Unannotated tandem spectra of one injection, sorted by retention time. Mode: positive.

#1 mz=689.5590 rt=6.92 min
524.9152	100
524.4112	40
523.4152	46
378.2685	30
356.2968	37
355.2816	77
354.2860	66
353.2845	45
331.3012	90
171.0088	27

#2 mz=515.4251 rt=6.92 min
513.3788	20
370.7974	25
369.2899	23
368.7892	52
368.2857	100
360.2918	22
359.7821	29
359.2799	75
212.1433	44
197.0584	20

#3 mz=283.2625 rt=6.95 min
283.2634	100
218.0008	8
183.1725	7
139.1169	6
125.1293	8
97.0555	6
93.0613	6
85.1164	8
85.0932	12
83.0770	8

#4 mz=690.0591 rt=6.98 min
525.4012	45
524.9110	100
524.4046	70
523.4125	46
522.9102	52
377.2742	37
356.2874	43
355.2810	84
354.2888	61
171.0107	38

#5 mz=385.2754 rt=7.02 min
385.2739	32
383.3192	13
383.2578	11
366.2186	14
215.1339	13
199.0719	23
191.0036	11
143.0095	100
142.1095	11
79.0459	11

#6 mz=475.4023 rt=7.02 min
473.2947	51
407.3002	17
391.3079	35
239.1067	19
173.0099	18
171.0123	100
156.9967	14
156.0177	18
155.0180	36
121.0095	27

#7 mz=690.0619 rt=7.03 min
534.9103	31
525.9135	47
524.9118	86
524.4125	100
523.4189	78
356.2789	33
355.2805	87
354.2850	64
353.2903	44
331.3008	62

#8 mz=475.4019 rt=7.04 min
475.4000	75
473.2711	17
434.3199	16
223.1108	34
189.0237	19
173.0030	17
171.0123	100
155.0158	22
144.9748	16
137.0043	16

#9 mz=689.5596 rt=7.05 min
526.4128	36
525.9144	34
525.4071	88
524.9134	86
524.4171	68
522.9091	31
356.2853	38
355.2865	100
354.2904	94
353.2840	79

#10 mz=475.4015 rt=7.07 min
475.4025	59
473.2944	54
433.3072	11
391.3075	23
239.1109	12
223.1177	15
172.0148	12
171.0118	100
155.0177	29
137.0037	22

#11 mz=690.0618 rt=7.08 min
525.9065	41
525.4142	73
524.9097	79
524.4095	89
523.4161	38
522.9132	60
355.2879	100
354.2893	45
353.2779	39
331.3017	100

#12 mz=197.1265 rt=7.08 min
197.1267	100
169.1305	11
163.0581	5
142.9984	5
138.0627	6
127.0815	5
124.1032	5
113.0331	5
98.0518	6
83.0782	6

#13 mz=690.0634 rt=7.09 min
525.9114	29
525.4138	77
524.9121	56
524.4131	100
523.4116	36
522.9033	29
356.2909	35
355.2911	57
354.2862	48
331.3011	60

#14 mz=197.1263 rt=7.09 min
197.1269	100
180.0922	7
172.9997	8
170.1329	7
169.1298	14
154.0696	16
141.1368	17
139.1084	5
124.1073	13
82.9305	9

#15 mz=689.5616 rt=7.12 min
525.4204	37
524.9130	50
524.4119	52
523.4031	40
356.2854	54
355.2883	100
354.2889	77
353.2871	48
331.3021	54
171.0099	29

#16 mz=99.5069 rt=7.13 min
97.0235	55
97.0026	95
96.0044	67
86.9956	100
74.9255	31

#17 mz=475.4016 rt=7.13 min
475.3997	56
473.2958	39
433.3015	13
391.3033	25
251.0407	18
223.1124	34
212.9937	26
172.0174	13
171.0119	100
155.0170	37

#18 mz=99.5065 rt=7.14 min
98.0011	30
97.0039	95
96.0041	100
88.9947	24
86.9973	21

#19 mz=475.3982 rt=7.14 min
475.3975	77
473.2895	96
391.2974	36
239.1070	22
223.1149	26
215.0962	13
197.0098	13
172.0175	31
171.0110	100
155.0150	26

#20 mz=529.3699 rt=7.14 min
529.3655	71
527.3538	100
526.3456	11
508.4152	12
455.2953	17
382.3005	9
287.1030	28
217.0165	10
207.1289	9
113.0184	11

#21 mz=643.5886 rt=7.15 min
643.5887	100
641.4784	3
407.3004	7
392.3085	12
391.3060	30
172.0120	8
171.0108	45
155.0146	15
153.0004	9
137.0039	5

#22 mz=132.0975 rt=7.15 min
132.0967	25
120.0181	7
106.0085	18
98.0018	12
97.0032	7
87.0880	5
86.0895	100

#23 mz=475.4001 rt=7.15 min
475.3987	100
473.2972	60
433.2959	26
391.3103	32
223.1197	43
213.0046	17
173.0094	29
171.0105	87
155.0149	61
139.0217	16

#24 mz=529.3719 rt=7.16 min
529.3699	47
527.3536	100
526.3506	10
508.4250	13
455.2932	15
287.1113	25
211.0019	14
174.0966	10
171.0141	14
146.9028	10

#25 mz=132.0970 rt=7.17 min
132.0976	58
121.9596	4
118.0212	6
107.0059	5
106.0072	8
97.0037	5
87.0885	4
86.0891	100

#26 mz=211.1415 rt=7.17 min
211.1422	100
184.1542	8
183.1486	4
154.0710	7
138.1212	7
114.0847	8
111.1105	6
98.0514	4
86.0891	10
82.0592	5

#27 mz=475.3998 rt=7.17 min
475.3958	100
473.2899	70
391.3098	31
239.1068	22
223.1154	41
171.0128	94
156.0184	28
155.0125	38
153.0005	26
137.0049	39

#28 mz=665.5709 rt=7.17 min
665.5734	25
645.5914	22
644.5955	41
643.5873	100
392.3123	15
391.3061	31
172.0109	21
171.0114	100
155.0163	36
137.0039	16

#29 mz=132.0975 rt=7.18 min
132.0974	17
120.0218	6
115.9606	7
106.0087	13
98.0037	7
97.0104	6
87.0929	7
86.0892	100

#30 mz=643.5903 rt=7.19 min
643.5897	100
641.4800	7
392.3116	7
391.3080	33
173.0091	5
172.0111	9
171.0112	90
155.0158	28
152.9996	10
137.0046	9

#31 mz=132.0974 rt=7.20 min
132.0975	34
106.0096	5
100.0048	4
98.0015	6
97.0010	8
86.0890	100

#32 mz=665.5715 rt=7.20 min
665.5707	35
645.5937	17
644.5927	61
643.5909	100
392.3119	7
391.3071	37
171.0111	81
155.0161	39
152.9996	8
137.0038	8

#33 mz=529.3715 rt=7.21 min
529.3724	100
527.4255	15
527.3595	72
526.4291	26
455.2994	26
392.2718	15
305.8847	15
287.1134	44
197.0116	23
152.9831	15

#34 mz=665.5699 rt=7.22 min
665.5694	41
645.5978	12
644.5917	32
643.5875	81
392.3048	12
391.3077	19
173.0095	9
171.0106	100
155.0141	29
153.0003	19

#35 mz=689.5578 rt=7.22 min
525.9104	25
525.4139	41
524.9157	38
524.4141	54
523.4105	22
356.2901	38
355.2856	100
354.2886	74
353.2863	41
331.3035	50

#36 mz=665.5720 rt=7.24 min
665.5683	48
645.5945	19
644.5914	42
643.5887	100
391.3077	39
173.0073	10
172.0107	10
171.0110	96
155.0152	26
152.9999	18

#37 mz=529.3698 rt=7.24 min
529.3735	48
527.3594	100
526.3413	18
509.4139	16
455.3016	58
287.1046	20
275.0063	19
250.1408	16
226.1446	19
149.0100	18

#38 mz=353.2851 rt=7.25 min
353.2854	18
349.3133	23
332.3083	19
331.3026	100
313.2923	51
131.0839	24
117.0672	20
113.0211	16
95.0086	31
79.0134	20

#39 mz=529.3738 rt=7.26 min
529.3745	100
527.3575	99
526.3382	15
456.3013	17
331.3011	14
311.1237	16
308.8969	13
287.1122	53
157.0571	12
123.1078	15

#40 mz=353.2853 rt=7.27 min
353.2854	13
349.3152	25
332.3050	19
331.3032	100
313.2917	49
149.0972	14
131.0836	25
117.0680	25
95.0096	36
79.0140	19

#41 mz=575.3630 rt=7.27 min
575.3609	100
573.3795	44
555.4022	5
533.2518	8
397.1141	6
328.9212	5
251.0042	6
214.9826	8
172.9913	6
154.0016	7

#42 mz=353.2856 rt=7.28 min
353.2865	12
349.3136	22
332.3068	28
331.3042	100
313.2919	47
147.0806	12
131.0839	24
117.0681	19
95.0096	29
79.0129	12

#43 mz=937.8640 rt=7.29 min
937.8625	100
247.0103	36
232.9955	24
231.0177	11
229.0001	49
216.9954	16
214.9841	31
213.0052	40
198.9903	20
197.0107	25

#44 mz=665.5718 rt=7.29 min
665.5688	49
645.5928	21
644.5933	46
643.5906	100
392.3134	12
391.3062	37
171.0108	87
155.0150	24
152.9996	21
137.0063	13

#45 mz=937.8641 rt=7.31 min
937.8631	100
247.0097	19
232.9957	16
230.0011	8
228.9989	18
216.9972	8
214.9837	14
213.0051	23
198.9913	14
197.0087	30

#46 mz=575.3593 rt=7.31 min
575.3645	100
573.4345	7
573.3770	43
537.3683	8
373.0793	6
372.2747	6
321.9268	6
305.2004	6
268.9787	6
249.2527	8

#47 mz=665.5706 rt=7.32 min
665.5726	40
645.5961	10
644.5941	35
643.5878	100
391.3069	27
172.0111	12
171.0122	83
155.0167	26
153.0028	20
137.0044	10

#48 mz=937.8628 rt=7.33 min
937.8619	100
247.0114	25
232.9955	12
229.0005	28
216.9998	8
214.9850	20
213.0058	27
198.9885	11
197.0097	14
196.9706	6

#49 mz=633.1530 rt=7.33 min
633.1505	100
631.4929	8
631.4077	5
374.0980	6
373.1128	6
285.0030	8
227.0412	11
225.0403	5
223.0537	8
171.0168	5

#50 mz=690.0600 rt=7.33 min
525.4105	50
524.4116	48
523.4135	48
522.9085	34
356.2890	41
355.2864	85
354.2876	50
353.2869	46
331.3023	100
313.2994	49

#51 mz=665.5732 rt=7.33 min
665.5682	47
645.6049	13
644.5878	41
643.5907	85
391.3085	21
172.0088	14
171.0117	100
155.0147	31
153.0014	24
137.0048	15

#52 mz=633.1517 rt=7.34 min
633.1519	100
374.1003	5
373.1005	10
371.1009	5
357.0695	8
356.0677	4
301.0617	4
283.0242	4
225.0431	8
224.0607	4

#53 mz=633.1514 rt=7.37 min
633.1501	100
448.1213	2
374.1017	5
373.0986	4
372.0930	2
371.1006	2
356.0700	3
355.0684	4
225.0427	3
223.0620	4

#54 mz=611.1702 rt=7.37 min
372.1045	36
371.1032	100
355.0662	73
299.0609	39
285.0082	18
283.0252	26
266.9968	23
227.0216	18
225.0397	46
223.0609	43

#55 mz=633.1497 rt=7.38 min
633.1494	100
631.3626	10
373.1026	13
357.0694	6
305.2436	6
303.1977	5
286.0077	8
227.0416	8
226.0368	4
223.0629	6

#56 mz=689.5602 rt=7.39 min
533.4267	39
525.4077	21
524.9089	33
524.4085	49
523.9154	25
356.2887	41
355.2816	81
354.2894	100
353.2938	40
331.3027	60

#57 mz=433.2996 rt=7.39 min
433.2990	100
281.1048	17
247.0122	43
232.9968	15
231.0149	18
228.9998	48
214.9842	21
213.0018	28
197.0092	34
196.9724	17

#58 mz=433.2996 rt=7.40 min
433.3046	100
301.0979	19
281.1060	35
247.0107	46
232.9960	34
229.0019	51
214.9792	23
213.0049	36
197.0076	42
169.0303	20

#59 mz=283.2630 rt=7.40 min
283.2652	100
269.9327	9
256.1075	7
241.2437	9
240.2715	19
171.0105	8
135.1109	11
121.0591	7
98.0978	8
97.0584	7

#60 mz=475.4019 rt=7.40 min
475.4056	44
473.2894	41
391.3032	15
247.0099	15
239.1119	15
223.1186	17
173.0120	14
171.0127	100
156.0132	15
155.0165	29

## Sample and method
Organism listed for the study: Homo sapiens
Instrument: maXis
Run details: medium: tryptic soy broth; setting: aerobic; method: C18 reverse phase, positive ESI, maXis Impact HD; extract: SPE, 100% methanol elution; material: culture supernatant
Title: HMP cultures full set
Repository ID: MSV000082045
